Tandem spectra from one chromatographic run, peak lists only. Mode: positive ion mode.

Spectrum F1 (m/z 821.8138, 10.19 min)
- 146.983:5
- 200.950:6
- 226.949:8
- 243.945:7
- 252.884:8
- 285.166:7
- 301.009:6
- 327.193:6
- 346.793:5
- 359.148:6
- 362.925:9
- 371.808:6
- 388.848:12
- 413.221:6
- 413.264:18
- 414.270:7
- 414.796:7
- 428.451:6
- 429.238:100
- 430.242:33
- 430.915:6
- 431.239:8
- 491.126:8
- 570.253:6
- 570.909:6
- 640.134:6
- 719.285:6
- 796.391:6

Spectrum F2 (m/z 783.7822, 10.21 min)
- 226.949:3
- 281.174:3
- 301.139:5
- 393.297:100
- 394.300:24
- 395.301:5
- 413.266:44
- 414.268:13
- 415.269:2

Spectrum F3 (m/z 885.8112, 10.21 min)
- 301.138:4
- 413.264:36
- 414.269:9
- 494.565:11
- 495.300:100
- 495.567:6
- 496.302:34
- 497.303:6

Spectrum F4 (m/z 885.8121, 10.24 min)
- 158.965:4
- 189.017:2
- 226.950:6
- 243.952:3
- 301.138:8
- 326.868:2
- 413.265:35
- 414.266:10
- 415.270:6
- 430.916:4
- 447.216:3
- 453.258:3
- 492.723:2
- 492.877:3
- 493.165:3
- 493.220:3
- 494.564:61
- 494.998:2
- 495.298:100
- 495.566:39
- 496.212:3
- 496.302:36
- 496.418:2
- 496.572:3
- 497.305:9
- 498.306:4
- 499.317:3
- 577.242:3

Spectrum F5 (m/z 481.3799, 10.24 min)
- 77.031:3
- 141.998:2
- 149.026:3
- 171.005:2
- 189.012:2
- 189.038:2
- 210.121:3
- 231.076:3
- 301.144:2
- 307.838:2
- 314.013:3
- 324.749:2
- 413.265:100
- 414.269:29
- 424.473:2
- 438.214:2
- 447.506:2
- 454.286:4

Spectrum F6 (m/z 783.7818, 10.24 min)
- 106.039:8
- 158.962:9
- 171.121:7
- 226.947:9
- 237.147:7
- 301.139:8
- 306.907:8
- 317.082:9
- 346.788:7
- 359.234:11
- 362.922:7
- 373.156:8
- 393.295:100
- 394.303:48
- 395.310:8
- 413.220:8
- 413.262:63
- 414.267:36
- 416.045:8
- 429.242:7
- 442.868:9
- 493.328:8
- 502.765:7
- 583.899:7
- 605.909:10
- 722.468:10
- 780.506:11
- 781.527:12

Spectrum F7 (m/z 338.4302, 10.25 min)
- 101.076:20
- 108.929:23
- 111.117:19
- 139.108:23
- 141.125:19
- 142.121:25
- 149.133:22
- 181.195:19
- 184.167:21
- 198.220:18
- 209.187:22
- 212.195:26
- 215.123:18
- 224.209:20
- 226.213:21
- 233.225:22
- 238.279:25
- 251.244:21
- 263.160:20
- 268.259:36
- 268.960:19
- 296.287:40
- 298.312:21
- 303.301:92
- 305.306:19
- 321.313:100
- 322.265:27
- 322.315:35

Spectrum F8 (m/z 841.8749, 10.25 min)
- 160.970:5
- 216.925:4
- 226.949:16
- 283.156:5
- 301.138:13
- 356.903:5
- 362.923:5
- 368.962:5
- 413.264:100
- 414.266:38
- 414.321:4
- 430.911:9
- 432.265:4
- 449.360:5
- 451.372:78
- 452.375:17
- 454.305:4
- 482.869:4
- 503.256:4
- 507.152:4
- 566.881:17
- 575.013:4
- 588.167:4
- 702.856:4
- 704.883:4
- 770.846:8
- 802.094:4
- 838.563:5

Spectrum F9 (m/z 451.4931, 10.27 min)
- 165.084:7
- 189.010:9
- 228.205:6
- 244.954:6
- 283.267:7
- 295.110:6
- 301.137:6
- 302.142:4
- 314.850:6
- 354.843:6
- 381.311:6
- 385.226:8
- 392.091:6
- 405.723:5
- 413.264:100
- 414.269:20
- 414.310:6
- 419.270:6
- 449.955:5

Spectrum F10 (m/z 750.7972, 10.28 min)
- 151.135:6
- 158.962:5
- 170.998:10
- 226.951:15
- 227.950:9
- 266.967:5
- 291.151:5
- 301.138:13
- 351.209:5
- 357.158:5
- 360.331:6
- 361.195:5
- 362.924:7
- 363.335:5
- 413.264:100
- 414.268:45
- 415.270:5
- 537.492:6
- 576.518:6
- 583.741:6
- 614.837:6
- 683.467:5
- 695.364:5
- 709.383:16
- 710.379:10
- 746.602:7
- 747.511:10
- 747.850:10

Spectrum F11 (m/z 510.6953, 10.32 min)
- 155.990:18
- 167.115:17
- 175.095:14
- 183.202:16
- 226.946:15
- 238.912:14
- 245.128:14
- 250.882:14
- 254.289:30
- 258.273:14
- 282.313:20
- 283.320:18
- 284.296:15
- 306.901:18
- 310.350:15
- 317.915:15
- 327.362:14
- 371.163:14
- 373.217:14
- 413.259:47
- 414.265:30
- 441.335:19
- 492.538:18
- 493.540:15
- 507.338:14
- 507.821:21
- 508.539:30
- 508.583:100

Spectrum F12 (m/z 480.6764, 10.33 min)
- 149.021:30
- 161.018:43
- 228.265:48
- 242.276:34
- 254.278:39
- 341.204:36
- 362.925:40
- 371.182:38
- 395.246:34
- 413.265:100
- 414.259:28
- 464.430:44
- 478.145:34

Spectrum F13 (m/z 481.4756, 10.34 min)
- 148.937:15
- 158.103:14
- 167.004:17
- 172.116:39
- 226.946:15
- 277.141:14
- 279.315:16
- 364.284:15
- 364.394:15
- 381.280:14
- 398.970:13
- 413.096:14
- 413.265:100
- 413.318:14
- 414.270:26
- 415.270:17
- 420.828:13
- 421.257:14
- 425.275:25
- 426.253:14
- 439.136:13
- 441.311:14
- 447.250:17
- 463.369:13
- 464.418:17
- 479.230:15

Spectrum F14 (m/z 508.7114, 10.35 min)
- 80.989:56
- 119.031:68
- 158.975:69
- 160.912:45
- 184.884:51
- 220.929:44
- 254.279:62
- 255.308:48
- 258.280:61
- 264.130:44
- 265.788:69
- 282.313:100
- 289.162:54
- 306.894:53
- 326.916:44
- 335.276:66
- 374.892:51
- 423.228:46
- 439.159:99
- 451.084:61
- 492.541:82
- 492.590:51
- 493.551:74
- 499.354:57
- 505.330:48
- 506.377:48
- 506.530:71
- 506.570:66

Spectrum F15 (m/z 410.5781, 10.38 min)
- 171.001:49
- 222.815:47
- 242.076:57
- 301.139:100
- 320.130:52
- 361.740:43
- 363.157:53
- 371.166:94
- 372.173:42
- 378.856:67
- 387.261:53

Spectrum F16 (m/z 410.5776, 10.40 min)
- 128.121:63
- 184.879:71
- 186.219:66
- 220.927:63
- 251.116:69
- 301.138:79
- 302.140:100
- 343.127:76
- 370.165:57
- 371.163:78
- 372.167:62
- 373.250:52
- 375.695:75
- 409.002:53

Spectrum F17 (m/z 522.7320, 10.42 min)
- 184.886:34
- 226.953:68
- 248.939:26
- 251.224:29
- 254.286:28
- 298.867:25
- 302.213:29
- 304.188:29
- 306.992:32
- 326.302:26
- 333.138:28
- 385.146:27
- 388.845:45
- 413.266:58
- 424.340:25
- 436.705:31
- 444.399:26
- 452.960:27
- 454.715:25
- 456.833:64
- 458.849:27
- 468.800:27
- 479.027:25
- 481.285:53
- 491.106:25
- 518.549:32
- 520.370:29
- 520.584:100

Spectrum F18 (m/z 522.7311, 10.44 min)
- 133.074:33
- 135.111:37
- 184.888:77
- 214.159:33
- 226.951:37
- 239.233:33
- 249.916:42
- 270.316:100
- 272.192:47
- 295.200:34
- 320.860:93
- 321.861:63
- 388.850:52
- 410.230:47
- 413.265:51
- 446.241:37
- 451.469:35
- 456.838:67
- 458.136:38
- 459.346:34
- 468.157:41
- 485.779:33
- 496.300:33
- 514.371:35
- 515.166:35
- 517.807:37
- 520.427:42
- 520.575:63

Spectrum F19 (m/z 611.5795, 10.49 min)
- 117.090:46
- 181.945:40
- 200.952:44
- 205.079:43
- 214.157:54
- 226.948:89
- 228.965:42
- 237.106:42
- 243.171:59
- 244.937:51
- 259.909:41
- 268.845:39
- 336.924:100
- 362.924:52
- 378.901:40
- 388.262:49
- 404.915:44
- 485.365:56
- 576.418:41
- 582.405:58
- 600.597:60
- 601.939:47
- 608.356:48
- 608.656:43
- 608.960:46
- 609.392:59
- 609.447:69
- 609.940:45

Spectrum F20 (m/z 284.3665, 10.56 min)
- 100.075:63
- 120.877:66
- 125.132:53
- 160.084:87
- 163.964:100
- 187.080:54
- 196.206:60
- 196.973:68
- 198.972:59
- 213.031:62
- 214.990:57
- 219.000:72
- 219.211:54
- 220.209:63
- 237.224:50
- 243.877:38
- 265.244:59
- 268.293:69

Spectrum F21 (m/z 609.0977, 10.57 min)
- 72.031:34
- 122.097:32
- 159.875:43
- 162.043:36
- 215.136:46
- 226.949:100
- 251.189:33
- 285.295:46
- 337.233:41
- 371.160:34
- 388.857:49
- 404.928:49
- 430.899:32
- 440.151:32
- 442.869:53
- 470.965:44
- 472.911:31
- 473.898:40
- 476.305:31
- 509.319:52
- 510.553:37
- 514.865:42
- 525.289:39
- 538.769:39
- 573.839:45
- 596.457:33
- 606.395:42
- 607.405:36

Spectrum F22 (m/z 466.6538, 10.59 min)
- 129.989:72
- 158.967:86
- 163.109:71
- 203.032:69
- 226.948:71
- 235.127:100
- 242.284:67
- 243.202:78
- 265.961:66
- 391.841:72
- 398.283:79
- 399.210:100
- 402.290:71
- 420.124:62
- 420.732:67
- 446.718:79
- 448.166:60
- 463.284:69
- 463.779:71

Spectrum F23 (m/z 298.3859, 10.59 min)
- 98.104:80
- 121.101:82
- 153.045:80
- 155.105:71
- 158.955:86
- 184.889:100
- 217.886:68
- 227.963:64
- 237.289:71
- 251.232:61
- 252.878:61
- 257.125:64
- 258.287:75
- 259.905:64
- 283.181:64
- 296.309:87

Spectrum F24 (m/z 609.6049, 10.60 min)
- 53.012:58
- 132.987:65
- 200.858:55
- 200.950:81
- 215.054:57
- 226.949:59
- 268.303:64
- 293.166:55
- 301.138:51
- 302.711:69
- 310.278:72
- 330.229:64
- 382.834:62
- 422.710:58
- 427.299:59
- 444.835:59
- 465.020:55
- 466.794:58
- 474.808:58
- 492.779:57
- 494.556:93
- 506.559:66
- 541.817:62
- 541.891:54
- 576.380:100
- 577.884:70
- 606.266:53
- 606.391:62

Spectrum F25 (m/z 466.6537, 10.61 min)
- 141.090:75
- 158.965:73
- 204.111:75
- 216.917:67
- 226.944:75
- 242.285:76
- 264.920:75
- 270.966:76
- 327.950:67
- 328.185:84
- 357.131:80
- 367.250:64
- 385.103:64
- 397.216:69
- 411.861:100

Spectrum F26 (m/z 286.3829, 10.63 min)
- 116.109:6
- 158.960:6
- 175.032:9
- 215.887:8
- 218.917:6
- 231.098:6
- 240.222:8
- 240.265:6
- 243.884:11
- 246.880:8
- 268.286:5
- 268.870:6
- 284.293:100
- 284.331:15

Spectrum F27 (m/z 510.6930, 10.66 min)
- 218.867:9
- 226.950:23
- 240.284:11
- 242.280:9
- 251.905:10
- 254.283:9
- 256.269:10
- 282.308:21
- 283.311:8
- 284.337:8
- 286.308:17
- 306.894:15
- 308.877:8
- 359.802:14
- 409.722:10
- 413.262:10
- 414.271:16
- 440.159:12
- 441.216:8
- 442.294:10
- 442.785:9
- 451.829:9
- 471.794:9
- 493.551:10
- 507.327:9
- 508.266:8
- 508.575:100
- 508.779:9

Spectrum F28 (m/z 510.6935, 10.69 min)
- 81.867:7
- 158.967:6
- 226.948:22
- 238.249:8
- 245.060:7
- 254.280:7
- 255.283:9
- 256.299:8
- 264.240:7
- 282.308:7
- 294.953:11
- 301.137:11
- 319.148:7
- 320.803:10
- 375.181:7
- 397.267:7
- 402.975:7
- 429.004:7
- 441.286:8
- 444.918:8
- 453.789:7
- 457.842:7
- 474.451:7
- 492.550:13
- 494.555:8
- 507.408:7
- 507.827:8
- 508.581:100

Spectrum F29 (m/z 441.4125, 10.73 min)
- 73.032:24
- 148.905:20
- 170.998:25
- 183.008:26
- 226.963:23
- 239.919:20
- 259.131:26
- 262.911:27
- 290.686:19
- 306.884:34
- 307.901:25
- 308.886:23
- 346.770:22
- 364.344:28
- 371.155:52
- 438.499:100
- 439.146:14
- 439.235:21
- 439.503:53

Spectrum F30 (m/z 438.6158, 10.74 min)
- 100.072:54
- 133.082:61
- 158.959:51
- 186.886:51
- 187.098:58
- 214.246:50
- 226.944:53
- 228.271:53
- 322.787:57
- 362.122:54
- 371.163:87
- 372.167:100
- 373.186:50
- 399.196:50
- 407.219:54
- 418.231:49
- 422.200:53
- 436.158:55
- 436.503:55

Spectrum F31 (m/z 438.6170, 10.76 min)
- 149.025:35
- 165.012:45
- 170.995:54
- 214.251:58
- 231.802:42
- 235.058:48
- 240.258:43
- 242.276:40
- 306.899:47
- 322.865:43
- 325.811:45
- 370.956:38
- 371.160:100
- 372.072:39
- 372.157:39
- 373.163:62
- 399.212:39
- 424.870:38
- 434.012:41
- 436.112:41

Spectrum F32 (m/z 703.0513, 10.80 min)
- 106.878:9
- 158.964:22
- 203.245:8
- 219.139:9
- 226.949:74
- 227.964:8
- 233.172:9
- 262.923:10
- 283.982:8
- 294.935:11
- 297.091:8
- 314.876:8
- 355.062:10
- 362.921:38
- 363.926:12
- 369.882:9
- 430.912:100
- 432.915:9
- 495.206:8
- 498.901:25
- 566.884:54
- 634.886:15
- 659.931:11
- 664.437:10
- 698.976:8
- 699.700:9
- 700.648:10
- 701.403:18

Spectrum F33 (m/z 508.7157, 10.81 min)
- 120.987:37
- 136.120:29
- 210.108:36
- 226.949:50
- 231.138:34
- 238.256:40
- 256.299:31
- 257.269:39
- 258.268:54
- 270.314:34
- 282.318:35
- 283.309:28
- 291.873:35
- 302.175:29
- 305.974:31
- 306.887:71
- 316.796:30
- 408.451:30
- 430.303:37
- 439.151:67
- 441.300:100
- 442.306:29
- 442.860:34
- 449.780:29
- 475.305:34
- 492.550:60
- 506.512:28
- 506.572:56

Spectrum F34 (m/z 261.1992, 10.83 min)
- 58.089:28
- 111.086:27
- 124.004:29
- 137.073:35
- 174.073:30
- 183.036:30
- 189.212:30
- 189.982:30
- 190.978:32
- 203.969:40
- 212.004:32
- 216.823:43
- 221.146:35
- 221.967:29
- 222.079:28
- 226.140:35
- 243.872:33
- 259.022:65
- 259.127:67
- 259.157:40
- 259.279:100

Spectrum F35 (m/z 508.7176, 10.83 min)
- 158.961:74
- 195.015:53
- 200.066:28
- 218.921:28
- 234.889:38
- 254.287:56
- 256.298:27
- 257.306:31
- 268.302:33
- 270.307:30
- 282.311:27
- 306.891:65
- 371.160:89
- 375.220:35
- 375.270:29
- 380.713:26
- 413.264:34
- 422.814:27
- 435.316:32
- 440.166:30
- 441.295:100
- 453.788:29
- 465.988:32
- 471.792:45
- 476.285:31
- 492.560:26
- 506.332:45
- 507.206:28

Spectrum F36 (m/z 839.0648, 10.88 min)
- 158.962:15
- 160.964:12
- 173.051:9
- 226.950:100
- 263.165:9
- 277.136:9
- 294.943:11
- 337.851:10
- 358.282:9
- 362.926:38
- 388.864:9
- 430.910:70
- 431.922:13
- 432.915:9
- 438.211:9
- 441.290:9
- 498.896:20
- 566.886:83
- 568.895:9
- 594.420:9
- 634.871:40
- 653.596:10
- 691.905:9
- 702.864:55
- 770.846:20
- 807.525:9
- 836.469:12
- 837.565:21

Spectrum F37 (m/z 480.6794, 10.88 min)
- 169.953:17
- 172.115:17
- 246.209:20
- 254.283:16
- 256.299:35
- 257.297:17
- 270.066:16
- 310.337:19
- 338.151:17
- 348.270:20
- 394.757:16
- 409.086:19
- 411.117:16
- 413.265:41
- 414.276:17
- 415.214:17
- 439.132:17
- 441.297:100
- 442.302:22
- 443.295:16
- 452.412:20
- 464.513:17
- 465.186:16
- 477.305:23
- 478.316:14
- 479.078:24

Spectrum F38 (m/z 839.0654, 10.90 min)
- 56.081:10
- 158.962:11
- 226.950:100
- 227.964:8
- 238.895:9
- 253.085:8
- 294.943:14
- 316.226:10
- 328.119:9
- 362.927:29
- 363.923:10
- 364.934:9
- 371.149:8
- 398.875:9
- 430.909:22
- 498.902:15
- 542.524:9
- 564.848:8
- 566.827:9
- 566.888:32
- 634.867:12
- 694.855:9
- 702.870:31
- 703.856:11
- 705.607:11
- 767.467:11
- 770.864:18
- 773.853:8

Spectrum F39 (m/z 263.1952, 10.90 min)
- 219.991:13
- 228.886:21
- 261.129:100

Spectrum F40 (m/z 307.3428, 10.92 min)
- 129.867:4
- 158.962:6
- 162.909:4
- 170.969:5
- 174.933:5
- 175.959:6
- 192.150:5
- 194.865:6
- 201.056:6
- 209.967:6
- 218.868:4
- 226.958:6
- 232.104:6
- 243.947:4
- 251.143:6
- 252.874:5
- 283.962:5
- 300.279:4
- 304.158:5
- 305.156:100
- 305.229:6
- 305.716:5

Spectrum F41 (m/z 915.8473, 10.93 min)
- 158.967:8
- 226.950:27
- 430.909:15
- 434.719:8
- 503.242:13
- 515.241:12
- 531.239:48
- 549.255:19
- 551.245:9
- 559.234:19
- 560.236:14
- 561.241:9
- 575.250:8
- 577.282:34
- 578.288:21
- 579.264:13
- 590.247:13
- 591.261:100
- 592.260:71
- 593.262:8
- 594.275:12
- 636.294:10
- 637.302:49
- 638.304:16
- 639.278:11
- 869.560:18
- 870.557:18
- 913.649:11

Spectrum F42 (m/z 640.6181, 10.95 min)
- 119.084:50
- 158.878:34
- 173.151:46
- 210.974:36
- 226.953:34
- 243.177:42
- 272.189:50
- 283.268:44
- 287.949:37
- 300.793:35
- 334.939:35
- 353.807:41
- 363.936:53
- 371.151:42
- 430.931:36
- 432.953:39
- 441.830:39
- 461.319:46
- 488.862:41
- 498.888:35
- 510.547:39
- 556.002:38
- 556.772:38
- 574.156:36
- 611.429:42
- 637.886:35
- 637.971:53
- 638.473:100

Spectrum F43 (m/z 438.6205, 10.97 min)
- 193.855:42
- 253.040:38
- 294.821:51
- 347.401:36
- 371.158:100
- 373.161:40
- 403.283:45
- 434.109:39
- 437.037:42

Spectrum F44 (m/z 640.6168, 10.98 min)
- 158.959:60
- 165.016:55
- 174.936:37
- 216.920:31
- 226.951:100
- 270.278:39
- 283.968:30
- 311.302:30
- 372.177:36
- 372.969:30
- 417.236:34
- 421.237:31
- 439.149:35
- 472.893:34
- 482.529:33
- 483.528:30
- 506.172:30
- 508.135:42
- 566.903:32
- 588.675:34
- 593.954:30
- 595.701:39
- 634.172:34
- 637.408:32
- 637.981:40
- 638.302:45
- 638.470:73
- 638.697:37

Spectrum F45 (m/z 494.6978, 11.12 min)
- 158.961:14
- 185.129:5
- 218.917:5
- 226.950:100
- 242.281:12
- 243.287:9
- 270.309:5
- 271.324:7
- 289.779:5
- 298.169:6
- 346.724:6
- 362.925:20
- 367.395:6
- 373.867:6
- 375.248:5
- 409.996:6
- 411.198:8
- 423.921:5
- 439.241:5
- 442.864:5
- 453.799:7
- 455.314:29
- 456.313:9
- 471.785:14
- 479.545:5
- 492.499:5
- 492.547:8
- 492.801:5

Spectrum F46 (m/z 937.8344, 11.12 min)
- 97.116:3
- 226.951:8
- 362.928:3
- 430.916:5
- 536.271:3
- 537.154:3
- 537.226:100
- 538.228:43
- 539.233:5
- 540.248:5
- 553.226:3
- 569.255:4
- 581.216:7
- 582.217:3
- 599.260:3
- 609.273:4
- 613.242:51
- 613.347:3
- 614.242:23
- 615.250:7
- 629.234:4
- 634.881:6
- 641.152:3
- 659.283:39
- 660.288:21
- 661.287:7
- 662.313:3
- 716.241:3

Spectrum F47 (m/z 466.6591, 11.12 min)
- 129.985:87
- 173.125:77
- 226.947:92
- 227.954:68
- 242.288:79
- 263.113:85
- 265.951:81
- 357.157:100
- 391.352:66
- 414.372:85
- 430.919:72
- 449.480:68
- 463.319:75
- 463.771:92
- 464.301:60
- 464.517:68

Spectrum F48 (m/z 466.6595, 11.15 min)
- 99.049:94
- 128.948:82
- 207.884:72
- 226.949:62
- 228.264:69
- 243.286:77
- 252.864:69
- 271.150:54
- 282.321:55
- 284.816:77
- 380.924:82
- 401.212:65
- 425.266:83
- 431.460:57
- 463.557:65
- 463.782:75
- 464.187:97
- 464.294:100
- 464.514:54

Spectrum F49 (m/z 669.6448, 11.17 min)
- 135.003:23
- 158.961:29
- 158.986:16
- 218.912:18
- 226.949:71
- 294.943:22
- 295.950:15
- 306.856:15
- 341.835:39
- 354.009:16
- 362.924:100
- 366.952:15
- 414.274:16
- 430.914:49
- 431.925:17
- 466.991:15
- 481.822:15
- 489.800:20
- 530.531:16
- 530.824:20
- 532.393:19
- 566.895:36
- 568.890:15
- 585.387:15
- 643.411:17
- 666.685:15
- 667.393:26
- 667.563:17

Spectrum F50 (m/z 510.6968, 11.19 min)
- 208.878:6
- 213.075:9
- 226.951:9
- 242.927:7
- 254.286:12
- 256.295:6
- 258.275:6
- 271.818:7
- 282.318:7
- 283.325:6
- 284.289:6
- 286.306:6
- 328.235:6
- 336.791:6
- 355.271:6
- 373.219:6
- 373.253:8
- 376.405:8
- 441.296:10
- 442.298:6
- 453.786:7
- 470.325:8
- 476.790:6
- 492.549:11
- 493.556:15
- 507.189:6
- 507.807:7
- 508.578:100

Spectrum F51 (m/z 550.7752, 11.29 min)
- 118.990:5
- 188.903:6
- 201.154:5
- 209.091:5
- 226.949:5
- 254.276:6
- 282.304:5
- 319.010:6
- 334.050:5
- 336.930:6
- 413.161:7
- 434.051:5
- 441.208:18
- 441.959:5
- 442.217:5
- 458.352:5
- 464.514:8
- 482.258:6
- 492.550:7
- 493.553:8
- 497.277:100
- 498.282:12
- 499.287:5
- 504.374:6
- 511.392:5
- 538.316:6
- 548.328:5
- 548.571:10

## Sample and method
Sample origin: Cyanobacteria
MS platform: maXis
Preparation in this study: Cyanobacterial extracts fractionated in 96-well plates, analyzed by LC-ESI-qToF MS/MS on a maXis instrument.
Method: LC-ESI-qToF MS/MS, maXis
Project: Cyanobacteria
Repository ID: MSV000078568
